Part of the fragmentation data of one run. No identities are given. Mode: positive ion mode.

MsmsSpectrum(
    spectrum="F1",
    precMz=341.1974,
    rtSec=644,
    mz_values=[121.0707, 297.3117, 339.1845, 341.1974],
    intensity_values=[5, 5, 15, 100]
)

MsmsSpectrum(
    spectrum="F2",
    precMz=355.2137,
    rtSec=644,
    mz_values=[196.1458, 353.1438, 355.2137],
    intensity_values=[4, 5, 100]
)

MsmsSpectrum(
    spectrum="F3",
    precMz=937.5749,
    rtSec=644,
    mz_values=[355.1731, 404.1930, 405.1961, 432.1853, 433.1926, 460.1777, 492.2081, 493.2128, 494.2071, 523.2280, 533.2067, 556.1920, 557.1928, 566.2286, 571.2678, 577.2033, 599.2461, 600.2590, 601.2535, 609.2329, 627.2462, 628.2488, 629.2361, 630.2292, 631.2303, 632.2339, 641.2618, 659.2717, 660.2735, 661.2672, 662.2653, 797.5289, 798.5300, 933.6624, 935.6873, 937.5640],
    intensity_values=[2, 9, 3, 14, 2, 5, 70, 23, 5, 11, 3, 7, 4, 3, 4, 2, 24, 5, 5, 4, 69, 29, 27, 15, 3, 3, 3, 100, 42, 11, 2, 2, 3, 4, 4, 3]
)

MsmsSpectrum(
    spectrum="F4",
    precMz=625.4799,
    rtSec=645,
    mz_values=[84.9939, 99.0106, 297.1885, 307.1894, 311.2099, 367.2145, 369.2299, 370.2346, 371.2479, 393.9663, 413.9691, 415.9679, 455.9781, 475.9931, 477.9866, 540.0008, 541.0081, 558.0141, 563.4431, 564.4466, 565.4573, 566.4592, 567.4679, 568.4747, 622.0286, 622.4580, 623.0305, 623.4661, 625.4805],
    intensity_values=[3, 7, 2, 5, 5, 8, 11, 4, 3, 3, 3, 2, 2, 3, 4, 18, 4, 4, 13, 7, 13, 5, 5, 2, 97, 2, 27, 20, 100]
)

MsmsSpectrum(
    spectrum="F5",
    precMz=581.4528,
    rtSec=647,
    mz_values=[81.0344, 107.0535, 119.0544, 131.0576, 133.0745, 145.0745, 147.0909, 211.1264, 266.2701, 276.2202, 280.2464, 282.2647, 284.2796, 308.2798, 323.1851, 325.2020, 326.2057, 326.2971, 327.2187, 344.2467, 513.4205, 546.5187, 564.5323, 565.5344, 579.4403, 579.4911, 581.4520],
    intensity_values=[2, 3, 2, 2, 3, 2, 4, 2, 3, 4, 2, 4, 2, 2, 3, 75, 17, 2, 6, 2, 2, 4, 8, 3, 6, 2, 100]
)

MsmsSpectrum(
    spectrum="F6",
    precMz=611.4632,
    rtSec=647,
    mz_values=[325.1991, 327.2182, 341.2018, 354.2657, 355.2142, 356.2187, 357.2209, 359.2194, 608.4708, 608.5301, 608.6698, 609.4844, 611.4625],
    intensity_values=[1, 1, 1, 1, 28, 6, 1, 1, 1, 1, 2, 4, 100]
)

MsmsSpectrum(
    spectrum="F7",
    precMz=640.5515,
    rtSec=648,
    mz_values=[84.9929, 93.0338, 95.0501, 96.0550, 97.0688, 99.0104, 109.0692, 111.0850, 117.0239, 121.0700, 137.1036, 144.0742, 149.1059, 151.1241, 157.0232, 165.1388, 177.1406, 193.1358, 195.1539, 267.2516, 285.2670, 295.1788, 296.1809, 297.1928, 298.1995, 323.2137, 325.2188, 356.2690, 372.2450, 383.2371, 385.2297, 579.4503, 623.5349, 637.4756, 638.5344, 640.5505],
    intensity_values=[13, 1, 2, 1, 3, 2, 2, 3, 2, 2, 2, 3, 1, 4, 2, 2, 3, 4, 7, 3, 5, 8, 1, 19, 3, 2, 2, 2, 2, 2, 3, 1, 2, 10, 45, 100]
)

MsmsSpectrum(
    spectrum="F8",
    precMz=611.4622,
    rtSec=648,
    mz_values=[95.0511, 105.0371, 159.0919, 239.0798, 303.1635, 307.1911, 325.2001, 326.2062, 327.2174, 331.1514, 331.2231, 341.1983, 352.2513, 355.2145, 356.2174, 357.2127, 359.2229, 363.2861, 608.4670, 608.6697, 609.4841, 609.6790, 611.4621],
    intensity_values=[1, 1, 1, 1, 1, 1, 3, 1, 2, 1, 1, 1, 1, 29, 7, 4, 1, 1, 2, 2, 6, 1, 100]
)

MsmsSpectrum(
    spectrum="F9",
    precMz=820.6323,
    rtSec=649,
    mz_values=[146.9558, 184.0495, 496.3184, 635.5432, 759.5416, 760.5400, 817.6186, 818.6092, 820.6313],
    intensity_values=[1, 1, 1, 1, 1, 1, 1, 2, 100]
)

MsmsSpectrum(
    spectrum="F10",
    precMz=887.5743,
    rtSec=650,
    mz_values=[531.2375, 532.2393, 548.2408, 549.2470, 550.2510, 559.2325, 560.2350, 590.2524, 591.2596, 592.2626, 593.2661, 608.2641, 609.2701, 610.2737, 611.2759, 869.5630, 870.5662, 871.5710, 887.5736],
    intensity_values=[11, 3, 3, 8, 3, 9, 3, 2, 100, 42, 8, 14, 47, 20, 4, 11, 7, 2, 27]
)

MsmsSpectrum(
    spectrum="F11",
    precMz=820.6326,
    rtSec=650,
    mz_values=[184.0500, 759.5333, 760.5295, 817.6138, 818.6072, 820.6317],
    intensity_values=[2, 2, 1, 2, 2, 100]
)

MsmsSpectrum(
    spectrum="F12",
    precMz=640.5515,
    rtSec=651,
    mz_values=[84.9935, 85.9956, 95.0506, 99.0119, 107.0534, 109.0701, 121.0696, 135.0876, 139.0849, 144.0750, 145.0789, 149.1078, 151.1203, 161.1097, 175.1222, 177.1400, 185.1089, 195.1534, 267.2537, 285.2628, 295.1746, 296.1797, 297.1926, 298.1958, 323.2115, 325.2263, 353.1993, 354.2034, 355.2123, 356.2740, 385.2256, 581.4828, 637.4816, 638.4849, 638.5334, 640.5519],
    intensity_values=[15, 1, 2, 2, 2, 1, 2, 2, 2, 4, 2, 2, 2, 1, 1, 4, 1, 6, 3, 2, 6, 2, 23, 4, 2, 2, 10, 2, 2, 2, 3, 2, 54, 33, 38, 100]
)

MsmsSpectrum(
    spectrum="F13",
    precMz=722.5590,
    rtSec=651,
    mz_values=[81.0318, 86.0592, 95.0505, 104.0753, 132.0733, 133.0754, 135.0904, 147.0883, 161.1071, 175.1278, 178.0846, 224.1827, 317.1652, 333.1970, 343.2147, 349.1877, 350.1956, 369.3372, 370.3461, 381.2348, 389.2636, 422.3210, 425.2612, 441.2564, 465.3205, 466.3094, 490.3756, 495.2498, 586.5175, 587.5399, 685.4303, 686.4464, 719.5598, 720.5587, 720.6400, 722.5587],
    intensity_values=[1, 1, 1, 17, 10, 1, 1, 1, 1, 1, 3, 1, 2, 1, 1, 1, 1, 1, 1, 1, 1, 1, 1, 1, 1, 2, 1, 1, 1, 1, 1, 1, 4, 2, 1, 100]
)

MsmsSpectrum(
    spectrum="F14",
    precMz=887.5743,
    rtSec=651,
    mz_values=[515.2401, 531.2367, 532.2407, 548.2394, 549.2477, 550.2503, 559.2319, 560.2361, 590.2537, 591.2596, 592.2629, 593.2678, 608.2625, 609.2700, 610.2737, 611.2759, 869.5636, 870.5666, 887.5730],
    intensity_values=[2, 13, 4, 4, 9, 3, 9, 4, 2, 100, 41, 9, 13, 46, 18, 4, 10, 6, 23]
)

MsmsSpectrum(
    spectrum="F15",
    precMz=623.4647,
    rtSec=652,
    mz_values=[84.9924, 93.0353, 99.0112, 133.0736, 135.0898, 145.0759, 147.0909, 159.0927, 173.1104, 200.1437, 307.1920, 308.1933, 309.2063, 310.2104, 311.2133, 367.2119, 369.2314, 371.2466, 373.9558, 393.9587, 413.9670, 455.9812, 475.9930, 477.9850, 540.0037, 541.0028, 558.0160, 563.4422, 564.4449, 565.4504, 566.4574, 567.4673, 620.5069, 620.5276, 621.5081, 623.4646],
    intensity_values=[2, 2, 2, 1, 1, 1, 2, 1, 1, 1, 7, 2, 11, 3, 3, 2, 3, 7, 1, 2, 1, 1, 2, 3, 9, 2, 4, 49, 18, 7, 3, 2, 1, 1, 3, 100]
)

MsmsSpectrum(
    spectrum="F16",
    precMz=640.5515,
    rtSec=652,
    mz_values=[84.9933, 99.0112, 297.1937, 353.1986, 354.2021, 637.4815, 638.4856, 640.5500],
    intensity_values=[6, 2, 8, 20, 7, 100, 57, 41]
)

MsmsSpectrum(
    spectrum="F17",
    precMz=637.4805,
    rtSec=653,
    mz_values=[84.9926, 99.0112, 109.0694, 121.0741, 133.0724, 147.0894, 151.1200, 175.1258, 177.1389, 195.1544, 267.2529, 285.2645, 292.1738, 295.1801, 297.1938, 323.2088, 353.1989, 354.2018, 566.4538, 577.4582, 579.4694, 634.4948, 635.5015, 637.4807],
    intensity_values=[5, 2, 1, 1, 1, 1, 1, 1, 1, 1, 1, 1, 1, 1, 4, 1, 17, 3, 1, 1, 1, 1, 2, 100]
)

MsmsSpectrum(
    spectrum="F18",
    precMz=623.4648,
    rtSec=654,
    mz_values=[84.9931, 95.0517, 99.0091, 105.0374, 135.0886, 149.1041, 200.1487, 269.9200, 279.2136, 289.9277, 309.2061, 310.2113, 311.2164, 331.9453, 351.9543, 367.2172, 368.2164, 369.2314, 393.9663, 413.9697, 455.9814, 457.9757, 475.9916, 477.9824, 540.0026, 541.0145, 558.0094, 563.4410, 564.4462, 565.4561, 566.4606, 567.4637, 620.4604, 620.5188, 621.5121, 623.4676],
    intensity_values=[6, 3, 3, 3, 3, 3, 4, 4, 5, 3, 100, 14, 4, 3, 3, 12, 3, 17, 7, 4, 3, 4, 7, 8, 28, 5, 11, 10, 5, 40, 13, 7, 4, 3, 4, 44]
)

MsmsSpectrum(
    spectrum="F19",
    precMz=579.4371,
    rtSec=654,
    mz_values=[133.0738, 135.0927, 143.0562, 145.0770, 151.0841, 157.0756, 158.9398, 161.1074, 171.0919, 183.0985, 191.1195, 196.0726, 197.1122, 201.1364, 210.0914, 212.1343, 267.2008, 276.2160, 277.2187, 282.2634, 284.2363, 285.2067, 294.2309, 321.2463, 323.1875, 324.1913, 325.2070, 327.2198, 341.1978, 534.5355, 576.5524, 577.3713, 577.4242, 577.4564, 577.5674, 579.4374],
    intensity_values=[3, 6, 2, 3, 3, 3, 3, 3, 2, 4, 2, 9, 4, 3, 9, 2, 5, 9, 3, 5, 3, 3, 10, 3, 55, 12, 7, 11, 5, 3, 3, 3, 6, 7, 3, 100]
)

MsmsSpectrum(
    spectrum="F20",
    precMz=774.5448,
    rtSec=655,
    mz_values=[95.0520, 97.0330, 104.0745, 107.0523, 120.9365, 132.0720, 135.0860, 145.9713, 163.9841, 173.0577, 176.9688, 184.0504, 307.2861, 308.2914, 375.2422, 387.2334, 414.2650, 427.2475, 445.2603, 463.2170, 464.2222, 607.4686, 611.5392, 612.5408, 633.5228, 634.5273, 635.5397, 651.5322, 731.5007, 732.5066, 733.5079, 755.5990, 771.5825, 771.6287, 772.5800, 774.5480],
    intensity_values=[4, 5, 15, 3, 23, 4, 3, 9, 66, 3, 4, 6, 18, 4, 4, 3, 7, 5, 7, 27, 15, 4, 9, 6, 44, 19, 3, 5, 100, 58, 8, 3, 13, 9, 76, 88]
)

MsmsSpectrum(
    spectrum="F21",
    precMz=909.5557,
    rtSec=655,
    mz_values=[341.2007, 511.2377, 533.2542, 537.2274, 538.2253, 540.2283, 555.2350, 556.2421, 557.2443, 569.2493, 581.2175, 582.2170, 587.2607, 588.2692, 599.2328, 613.2415, 614.2424, 629.2302, 631.2527, 632.2552, 633.2620, 634.2610, 907.6520, 909.5549],
    intensity_values=[2, 4, 3, 24, 6, 2, 22, 4, 2, 5, 15, 5, 18, 6, 3, 17, 7, 6, 100, 40, 7, 2, 3, 77]
)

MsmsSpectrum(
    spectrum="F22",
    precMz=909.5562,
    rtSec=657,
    mz_values=[511.2423, 537.2222, 538.2298, 539.2307, 555.2355, 556.2399, 557.2363, 569.2520, 581.2142, 582.2202, 587.2662, 588.2750, 599.2174, 613.2397, 614.2476, 615.2542, 629.2693, 630.2386, 631.2516, 632.2605, 633.2592, 905.6469, 906.6286, 907.6409, 907.7319, 909.5574],
    intensity_values=[2, 23, 9, 2, 24, 9, 3, 2, 20, 5, 17, 6, 2, 16, 8, 3, 3, 3, 100, 45, 10, 4, 3, 4, 3, 100]
)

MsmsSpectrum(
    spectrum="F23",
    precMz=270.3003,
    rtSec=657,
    mz_values=[83.0518, 88.0405, 105.0394, 107.0541, 119.0553, 135.0889, 147.0895, 159.0899, 184.1858, 186.1998, 187.2044, 226.2343, 227.2336, 268.2483, 270.3006],
    intensity_values=[3, 2, 2, 2, 3, 3, 4, 4, 3, 23, 4, 9, 4, 2, 100]
)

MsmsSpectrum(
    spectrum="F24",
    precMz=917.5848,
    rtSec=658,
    mz_values=[480.2481, 503.2390, 504.2474, 520.2444, 521.2512, 522.2501, 547.2310, 551.2653, 552.2689, 553.2739, 565.2438, 566.2418, 579.2595, 580.2633, 581.2659, 606.2474, 607.2547, 608.2557, 609.2639, 621.2755, 622.2745, 638.2758, 639.2817, 640.2843, 641.2852, 643.2720, 799.5593, 800.5586, 843.5425, 858.5707, 859.5718, 885.5579, 886.5617, 887.5640, 888.5695, 917.5847],
    intensity_values=[3, 8, 3, 2, 6, 2, 2, 4, 11, 4, 10, 6, 37, 19, 4, 7, 31, 11, 2, 4, 2, 5, 73, 33, 7, 2, 9, 4, 2, 4, 2, 43, 29, 9, 2, 100]
)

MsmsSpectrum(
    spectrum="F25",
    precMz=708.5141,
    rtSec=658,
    mz_values=[383.1321, 439.1994, 495.2631, 496.2643, 497.2694, 551.3262, 552.3289, 553.3307, 607.3907, 608.3932, 609.3969, 639.4973, 663.4545, 664.4572, 665.4625, 705.5674, 708.5037],
    intensity_values=[3, 11, 74, 25, 3, 100, 33, 4, 86, 38, 6, 2, 69, 41, 9, 3, 2]
)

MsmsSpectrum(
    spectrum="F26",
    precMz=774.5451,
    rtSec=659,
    mz_values=[95.0490, 97.0312, 97.0675, 104.0745, 107.0536, 110.0392, 111.0592, 115.0587, 120.9364, 123.0883, 132.0719, 145.9709, 163.9838, 176.9707, 184.0538, 203.1603, 307.2871, 308.2899, 377.2167, 414.2635, 445.2650, 446.2718, 463.2125, 464.2263, 611.5306, 612.5402, 633.5221, 634.5270, 635.5250, 651.5337, 731.4995, 732.5022, 733.5113, 771.6016, 772.5756, 774.5442],
    intensity_values=[6, 5, 4, 16, 6, 6, 10, 4, 31, 4, 4, 11, 80, 7, 4, 7, 24, 6, 5, 12, 7, 5, 24, 8, 9, 10, 39, 18, 6, 6, 100, 46, 12, 14, 90, 77]
)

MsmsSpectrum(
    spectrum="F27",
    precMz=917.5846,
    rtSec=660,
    mz_values=[480.2502, 503.2391, 504.2463, 520.2402, 521.2495, 522.2568, 547.2344, 551.2605, 552.2712, 553.2728, 565.2431, 566.2463, 579.2604, 580.2631, 581.2656, 606.2467, 607.2548, 608.2565, 609.2571, 638.2724, 639.2817, 640.2849, 641.2899, 799.5544, 800.5582, 843.5441, 858.5664, 859.5681, 885.5573, 886.5607, 887.5654, 917.5850],
    intensity_values=[3, 8, 3, 2, 7, 3, 2, 2, 13, 6, 13, 5, 43, 19, 6, 8, 28, 10, 2, 3, 76, 28, 7, 8, 5, 2, 4, 2, 43, 28, 8, 100]
)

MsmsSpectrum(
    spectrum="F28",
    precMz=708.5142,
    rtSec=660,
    mz_values=[439.1987, 440.2030, 495.2618, 496.2664, 497.2662, 551.3265, 552.3297, 553.3337, 607.3906, 608.3937, 609.3948, 663.4534, 664.4573, 665.4612, 708.5140],
    intensity_values=[16, 4, 83, 29, 5, 99, 39, 6, 100, 43, 9, 85, 37, 9, 4]
)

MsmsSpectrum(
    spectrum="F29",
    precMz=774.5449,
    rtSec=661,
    mz_values=[95.0514, 104.0738, 107.0552, 109.0466, 110.0404, 111.0605, 113.0777, 115.0563, 120.9365, 132.0733, 145.9702, 163.9832, 176.9675, 184.0526, 203.1582, 289.2745, 307.2870, 414.2680, 428.2607, 445.2658, 463.2161, 464.2212, 611.5389, 633.5220, 634.5256, 635.5354, 639.5039, 651.5361, 731.5005, 732.5075, 733.5049, 767.4485, 771.5851, 771.6306, 772.5780, 774.5412],
    intensity_values=[6, 11, 6, 6, 17, 23, 5, 4, 24, 6, 10, 67, 5, 5, 10, 4, 26, 5, 4, 4, 26, 6, 9, 30, 21, 4, 4, 7, 100, 42, 11, 4, 9, 10, 80, 77]
)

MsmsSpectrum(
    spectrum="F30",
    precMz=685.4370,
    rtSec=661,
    mz_values=[685.4368],
    intensity_values=[100]
)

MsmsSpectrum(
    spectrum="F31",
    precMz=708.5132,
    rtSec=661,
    mz_values=[439.1978, 440.2012, 495.2621, 496.2657, 497.2678, 551.3263, 552.3295, 553.3348, 607.3901, 608.3943, 609.3972, 663.4532, 664.4575, 665.4618, 708.5127],
    intensity_values=[15, 3, 83, 26, 5, 100, 35, 6, 94, 43, 8, 75, 34, 7, 3]
)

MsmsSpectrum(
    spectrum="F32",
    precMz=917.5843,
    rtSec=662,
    mz_values=[90.9421, 254.2314, 503.2400, 520.2422, 521.2507, 551.2622, 552.2692, 553.2717, 565.2411, 566.2416, 579.2585, 580.2667, 581.2661, 593.2375, 599.2493, 606.2434, 607.2563, 608.2664, 609.2684, 638.2665, 639.2822, 640.2865, 641.2896, 642.2882, 643.2784, 685.4355, 686.4421, 799.5459, 800.5607, 858.5687, 859.5513, 860.5515, 885.5591, 886.5644, 887.5620, 917.5862],
    intensity_values=[4, 9, 6, 5, 7, 12, 21, 6, 19, 5, 57, 20, 9, 6, 5, 5, 28, 10, 5, 5, 97, 28, 12, 4, 4, 7, 3, 7, 5, 6, 6, 6, 27, 21, 7, 100]
)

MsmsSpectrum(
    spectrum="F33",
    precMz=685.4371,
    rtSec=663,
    mz_values=[685.4367],
    intensity_values=[100]
)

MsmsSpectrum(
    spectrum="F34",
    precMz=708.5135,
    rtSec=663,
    mz_values=[383.1323, 439.1976, 440.2009, 495.2618, 496.2656, 497.2710, 551.3265, 552.3292, 553.3315, 607.3895, 608.3933, 609.3959, 663.4543, 664.4578, 665.4625, 708.5142],
    intensity_values=[2, 15, 6, 89, 26, 3, 100, 40, 8, 89, 39, 6, 65, 28, 8, 3]
)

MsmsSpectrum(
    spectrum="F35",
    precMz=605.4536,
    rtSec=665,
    mz_values=[121.0714, 145.0745, 171.0964, 213.1418, 238.1219, 269.2067, 291.1918, 323.1837, 325.1993, 339.1823, 349.2623, 352.3784, 353.2350, 591.6679, 602.4808, 602.5366, 603.4031, 603.4631, 603.5025, 603.6158, 605.4537],
    intensity_values=[1, 1, 1, 1, 1, 1, 1, 1, 1, 1, 1, 1, 1, 1, 1, 1, 2, 1, 1, 1, 100]
)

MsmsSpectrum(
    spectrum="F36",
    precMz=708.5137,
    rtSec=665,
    mz_values=[315.1741, 331.1777, 439.1959, 440.1989, 495.2638, 496.2664, 497.2688, 551.3257, 552.3291, 553.3347, 607.3907, 608.3956, 609.4012, 639.4984, 640.4971, 663.4559, 664.4575, 665.4551, 706.4791, 706.5416, 706.5889, 708.5053],
    intensity_values=[2, 3, 15, 6, 85, 31, 5, 100, 26, 8, 86, 43, 6, 16, 8, 72, 28, 8, 2, 2, 2, 6]
)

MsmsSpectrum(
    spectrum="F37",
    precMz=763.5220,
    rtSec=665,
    mz_values=[97.0340, 97.0679, 101.0388, 102.0427, 121.0825, 146.9541, 156.0753, 159.0914, 203.1171, 341.1999, 347.2520, 360.2073, 369.3398, 375.2797, 377.2191, 378.2230, 383.3598, 384.3679, 387.2433, 397.3810, 415.2703, 428.3652, 559.5320, 639.4926, 705.4883, 707.5038, 708.4989, 709.5287, 743.5594, 760.5977, 761.5860],
    intensity_values=[4, 3, 100, 6, 4, 3, 5, 3, 3, 4, 3, 3, 5, 4, 29, 20, 4, 4, 5, 4, 4, 3, 6, 5, 5, 6, 4, 5, 4, 38, 22]
)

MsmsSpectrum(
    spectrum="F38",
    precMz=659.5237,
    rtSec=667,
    mz_values=[119.0601, 121.0727, 123.0514, 175.1235, 177.1406, 279.1055, 280.1727, 291.1816, 293.1197, 339.1841, 341.1980, 369.3415, 385.2614, 403.2773, 404.2807, 404.3158, 439.2034, 495.2623, 519.4391, 551.3295, 589.4742, 590.4789, 593.5081, 594.5143, 597.4768, 597.5244, 601.4487, 603.4619, 610.5519, 640.5235, 641.5328, 642.5150, 656.5301, 656.9878, 657.4914, 659.5225],
    intensity_values=[1, 1, 3, 1, 1, 1, 2, 3, 4, 2, 4, 2, 3, 7, 2, 2, 1, 3, 1, 3, 4, 1, 3, 1, 2, 1, 2, 4, 1, 2, 3, 2, 5, 2, 4, 100]
)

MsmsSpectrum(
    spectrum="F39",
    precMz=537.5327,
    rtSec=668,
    mz_values=[281.2811, 282.2647, 283.2673, 299.2928, 300.2968, 537.5339],
    intensity_values=[16, 100, 21, 18, 4, 2]
)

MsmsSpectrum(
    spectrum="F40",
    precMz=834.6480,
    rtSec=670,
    mz_values=[833.6389, 834.6471],
    intensity_values=[1, 100]
)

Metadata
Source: Sarcophyton glaucum
MS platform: maXis
Setting: Neco Channel
Method: C18 reverse phase, ESI positive, maXis
Extract: dichloromethane-methanol (1:1)
Latitude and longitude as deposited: 7.21 N, 134.38 E
Strain: S. glaucum clade D
Material: soft coral crude extract
Data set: Sarcophyton coral samples from Palau
Tags: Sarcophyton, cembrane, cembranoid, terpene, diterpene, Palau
